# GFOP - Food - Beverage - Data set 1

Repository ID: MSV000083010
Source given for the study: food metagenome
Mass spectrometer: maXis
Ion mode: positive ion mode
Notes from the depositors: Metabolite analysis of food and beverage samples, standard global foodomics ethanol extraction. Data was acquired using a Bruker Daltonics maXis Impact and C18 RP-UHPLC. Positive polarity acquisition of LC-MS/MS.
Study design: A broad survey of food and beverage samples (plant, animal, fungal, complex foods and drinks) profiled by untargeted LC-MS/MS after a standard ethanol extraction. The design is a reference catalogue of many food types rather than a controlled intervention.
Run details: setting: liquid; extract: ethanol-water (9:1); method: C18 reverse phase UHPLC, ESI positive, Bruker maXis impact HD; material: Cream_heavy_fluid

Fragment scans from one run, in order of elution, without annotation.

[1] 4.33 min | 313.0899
>20%: 108.045 / 156.013 / 156.077
5-20%: 92.052 / 99.046 / 154.063 / 155.069 / 218.025 / 245.101 / 311.082

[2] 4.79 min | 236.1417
>20%: 136.053 / 142.123
5-20%: 81.071 / 96.022 / 124.115 / 138.047
<5%: 143.126

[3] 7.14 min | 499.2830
>20%: 339.291 / 459.249 / 475.211
5-20%: 195.004 / 340.295 / 379.286 / 441.242 / 457.204 / 460.250 / 476.221

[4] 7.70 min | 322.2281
>20%: 131.004 / 149.013 / 223.049 / 285.174 / 303.185
5-20%: 95.086 / 167.024 / 267.165 / 268.165 / 304.187

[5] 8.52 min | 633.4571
>20%: 633.456
5-20%: 184.076

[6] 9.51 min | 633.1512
>20%: 493.425 / 633.150
5-20%: 356.068 / 357.067 / 494.430
<5%: 223.064 / 225.044 / 300.063 / 355.075 / 492.478

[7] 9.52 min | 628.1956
>20%: 223.062 / 225.045 / 285.011 / 299.063 / 355.073 / 356.071 / 359.027
5-20%: 281.050 / 357.070 / 371.102

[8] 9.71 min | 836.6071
>20%: 494.493 / 577.517 / 653.551 / 654.554
5-20%: 184.076 / 283.018 / 495.503 / 512.504 / 575.503 / 655.559

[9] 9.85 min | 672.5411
>20%: 184.074 / 236.238 / 264.270
5-20%: 224.238 / 237.242 / 254.248 / 474.468 / 492.478 / 493.482 / 654.531

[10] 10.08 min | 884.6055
>20%: 884.606
5-20%: 305.982
<5%: 184.076 / 283.021 / 306.983 / 341.310 / 603.528 / 627.537 / 882.115 / 882.488

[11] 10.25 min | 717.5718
>20%: 184.074 / 236.238 / 264.269 / 518.494
5-20%: 252.272 / 265.274 / 506.493 / 519.501 / 575.502 / 577.522

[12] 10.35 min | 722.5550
>20%: 184.075 / 722.553
<5%: 185.078 / 493.357 / 578.515 / 720.553

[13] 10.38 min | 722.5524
>20%: 184.074 / 722.554
5-20%: 185.079 / 720.556
<5%: 493.346 / 585.488 / 601.526 / 621.488 / 720.495

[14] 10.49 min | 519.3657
>20%: 409.332 / 519.364
5-20%: 215.130 / 216.134 / 237.111 / 410.334 / 431.311 / 517.378

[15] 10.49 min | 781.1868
>20%: 184.074 / 781.185
5-20%: 146.982
<5%: 125.002 / 185.076 / 356.074 / 599.494 / 723.490

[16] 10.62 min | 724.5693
>20%: 184.074 / 724.570
5-20%: 387.290
<5%: 185.078 / 339.292 / 540.472 / 585.485 / 603.528 / 625.510 / 722.530

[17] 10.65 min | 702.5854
>20%: 184.074
5-20%: 339.290 / 522.520 / 523.525 / 540.533 / 603.535
<5%: 185.080 / 200.198 / 533.376 / 604.544

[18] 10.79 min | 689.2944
>20%: 521.382 / 522.386
5-20%: 411.349 / 433.329 / 523.387 / 547.474 / 548.473
<5%: 271.193 / 293.171 / 299.221

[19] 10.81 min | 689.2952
>20%: 521.382 / 522.385
5-20%: 411.347 / 523.387 / 547.473 / 548.475
<5%: 243.158 / 265.142 / 433.325

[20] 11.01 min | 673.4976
>20%: 317.209 / 671.487 / 673.501
5-20%: 184.075 / 355.287 / 443.278 / 583.434
<5%: 318.213 / 444.278 / 585.434

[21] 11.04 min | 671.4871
>20%: 317.211 / 671.486
5-20%: 184.076 / 355.283 / 443.275 / 535.389 / 583.433
<5%: 561.452

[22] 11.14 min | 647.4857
>20%: 293.210 / 647.485
5-20%: 355.286 / 419.277 / 559.435
<5%: 294.213 / 295.226 / 321.242 / 560.434 / 561.445

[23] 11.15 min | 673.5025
>20%: 673.501
5-20%: 184.075 / 293.209 / 319.224 / 337.276 / 549.410 / 585.441 / 671.484
<5%: 381.299 / 557.424

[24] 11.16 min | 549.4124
>20%: 549.412
5-20%: 99.083 / 127.114 / 327.258 / 355.286 / 383.315 / 384.316 / 411.349 / 412.353 / 433.331

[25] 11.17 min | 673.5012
>20%: 673.502
5-20%: 184.074 / 319.225 / 549.412 / 550.413 / 671.481
<5%: 293.207 / 355.287 / 419.284 / 557.419

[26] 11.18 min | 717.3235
>20%: 549.414 / 550.415
5-20%: 327.256 / 411.346 / 433.327 / 551.419 / 573.485
<5%: 349.239 / 355.289 / 574.488

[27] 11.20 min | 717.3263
>20%: 549.414 / 550.416
5-20%: 411.347 / 433.330 / 551.422 / 573.489 / 574.489
<5%: 299.225 / 321.206 / 715.511

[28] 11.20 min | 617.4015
>20%: 477.990 / 540.007 / 549.412 / 550.417 / 558.016
5-20%: 393.971 / 411.347 / 413.971 / 455.988 / 475.996

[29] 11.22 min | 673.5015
>20%: 673.502
5-20%: 319.227 / 355.288 / 445.295 / 549.414 / 585.449
<5%: 184.073 / 265.179 / 446.294 / 563.468

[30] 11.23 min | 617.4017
>20%: 540.005 / 549.414 / 550.418
5-20%: 393.972 / 439.376 / 455.991 / 475.996 / 477.988 / 551.423 / 558.019
